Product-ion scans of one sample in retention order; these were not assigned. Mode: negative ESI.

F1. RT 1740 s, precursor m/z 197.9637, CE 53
#ProductMz	Relative %
61.9883	100
68.9959	22
68.9990	3
91.9917	6
141.9137	5

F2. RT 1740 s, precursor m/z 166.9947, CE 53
#ProductMz	Relative %
55.0687	18
57.0765	16
60.0704	19
61.9426	17
68.9960	100
91.9898	27
139.0755	24
151.9195	20

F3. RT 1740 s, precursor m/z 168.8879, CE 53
#ProductMz	Relative %
61.9882	79
63.0743	12
83.0146	16
91.9894	15
94.9814	18
122.8956	100
135.9731	15
149.8216	15

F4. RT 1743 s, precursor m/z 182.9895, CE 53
#ProductMz	Relative %
68.9959	100
112.9871	28

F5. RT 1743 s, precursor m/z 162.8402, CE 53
#ProductMz	Relative %
61.9884	100
92.9711	2
100.9269	3
118.9936	3
162.8405	46

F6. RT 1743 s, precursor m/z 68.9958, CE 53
#ProductMz	Relative %
56.5350	94
58.1049	90
64.3586	100

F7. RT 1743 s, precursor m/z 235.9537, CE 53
#ProductMz	Relative %
61.9883	100
91.9911	5
155.9364	3

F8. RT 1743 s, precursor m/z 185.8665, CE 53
#ProductMz	Relative %
61.9883	100
139.8740	63
139.9050	12
157.8849	33

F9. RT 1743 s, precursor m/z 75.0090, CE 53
#ProductMz	Relative %
53.7307	8
68.8725	9
75.0090	100

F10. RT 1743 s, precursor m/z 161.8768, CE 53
#ProductMz	Relative %
61.9883	100
78.9276	14
91.9924	18
99.9268	43
115.9221	60
120.1601	15
143.8663	61
161.8770	59

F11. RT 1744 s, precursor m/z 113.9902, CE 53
#ProductMz	Relative %
68.9959	100
69.9993	66
87.0636	16
104.9306	18
113.9910	17

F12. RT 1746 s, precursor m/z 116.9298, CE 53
#ProductMz	Relative %
99.9268	100
116.9300	54

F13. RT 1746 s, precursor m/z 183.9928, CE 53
#ProductMz	Relative %
68.9958	100
69.9992	45
74.9104	2
101.1409	3
112.9871	9
113.9904	19
137.9064	4
138.0651	3

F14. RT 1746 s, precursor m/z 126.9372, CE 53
#ProductMz	Relative %
82.9466	100
91.9924	15
114.9285	7

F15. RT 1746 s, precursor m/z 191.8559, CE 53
#ProductMz	Relative %
61.9884	100
91.9906	12
92.9993	13
145.8638	71
163.8739	42

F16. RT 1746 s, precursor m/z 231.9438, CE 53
#ProductMz	Relative %
61.9884	100
91.9909	3
99.9268	13
115.9221	3
124.1185	2
146.9669	4

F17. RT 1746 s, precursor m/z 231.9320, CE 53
#ProductMz	Relative %
61.9883	100
84.9394	2
91.9903	2
99.9267	17
115.9221	4
116.9296	2
146.9672	5
200.8221	2
228.9587	2

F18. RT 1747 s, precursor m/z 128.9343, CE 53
#ProductMz	Relative %
61.9884	13
71.1233	11
79.1059	12
84.9437	100
104.4920	12
113.2565	11

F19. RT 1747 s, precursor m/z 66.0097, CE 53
#ProductMz	Relative %
57.9420	1
66.0098	100

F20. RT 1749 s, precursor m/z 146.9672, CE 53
#ProductMz	Relative %
61.9884	100

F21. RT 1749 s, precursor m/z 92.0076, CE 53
#ProductMz	Relative %
78.9883	100
80.4774	93

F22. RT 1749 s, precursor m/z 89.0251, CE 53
#ProductMz	Relative %
64.8786	11
84.8580	10
87.2112	8
89.0251	100

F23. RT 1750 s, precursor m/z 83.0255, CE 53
#ProductMz	Relative %
54.9480	6
59.4340	6
83.0256	100

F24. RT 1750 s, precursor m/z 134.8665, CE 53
#ProductMz	Relative %
91.9911	10
99.9271	7
134.8668	100

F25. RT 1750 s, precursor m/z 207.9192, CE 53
#ProductMz	Relative %
52.3521	5
61.9883	100
65.4262	6
86.3795	6
88.7182	7
91.9912	12
127.7862	8

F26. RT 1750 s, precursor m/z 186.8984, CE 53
#ProductMz	Relative %
61.9884	100
91.9930	4
92.8770	4
122.8956	34
159.9850	4
174.0088	4
186.8989	7

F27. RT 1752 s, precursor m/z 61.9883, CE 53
#ProductMz	Relative %
61.9883	100

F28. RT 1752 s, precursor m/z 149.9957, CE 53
#ProductMz	Relative %
60.8937	16
91.9912	45
106.0059	61
107.1320	17
149.9957	100

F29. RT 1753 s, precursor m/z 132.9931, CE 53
#ProductMz	Relative %
52.9726	5
68.9958	100
91.9901	7
112.9868	20
127.8250	5

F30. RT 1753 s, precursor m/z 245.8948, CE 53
#ProductMz	Relative %
61.9883	100

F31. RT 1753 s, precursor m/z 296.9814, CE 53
#ProductMz	Relative %
61.9885	7
68.9959	100
79.9581	5
91.9899	5
112.9870	17
119.0516	9
169.9657	4
183.0135	10

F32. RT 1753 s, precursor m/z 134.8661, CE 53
#ProductMz	Relative %
77.8865	5
91.9879	5
101.9259	5
134.8669	100

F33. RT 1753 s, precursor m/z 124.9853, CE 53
#ProductMz	Relative %
61.9883	100
66.3327	4
68.2579	4
91.9926	6
111.5632	4

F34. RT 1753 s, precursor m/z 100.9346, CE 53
#ProductMz	Relative %
50.0805	46
91.9898	84
100.9350	100

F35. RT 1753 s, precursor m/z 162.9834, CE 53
#ProductMz	Relative %
61.9884	100
91.9903	3
118.9941	6

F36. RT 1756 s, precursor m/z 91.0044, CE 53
#ProductMz	Relative %
56.6744	80
62.0825	71
64.8437	100
85.9041	83

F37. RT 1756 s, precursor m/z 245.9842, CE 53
#ProductMz	Relative %
61.9884	100

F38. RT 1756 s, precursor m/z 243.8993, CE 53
#ProductMz	Relative %
61.9883	100
89.9265	5
197.9077	2
243.9002	4

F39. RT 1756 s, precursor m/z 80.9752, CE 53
#ProductMz	Relative %
53.9817	100
78.5709	99

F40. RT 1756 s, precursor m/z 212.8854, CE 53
#ProductMz	Relative %
61.9884	87
64.9429	8
68.9960	14
91.9923	20
110.1342	11
120.9004	100
184.9034	21

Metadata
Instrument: Thermo Q Exactive Orbitrap
Sample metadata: run type: blank
Project: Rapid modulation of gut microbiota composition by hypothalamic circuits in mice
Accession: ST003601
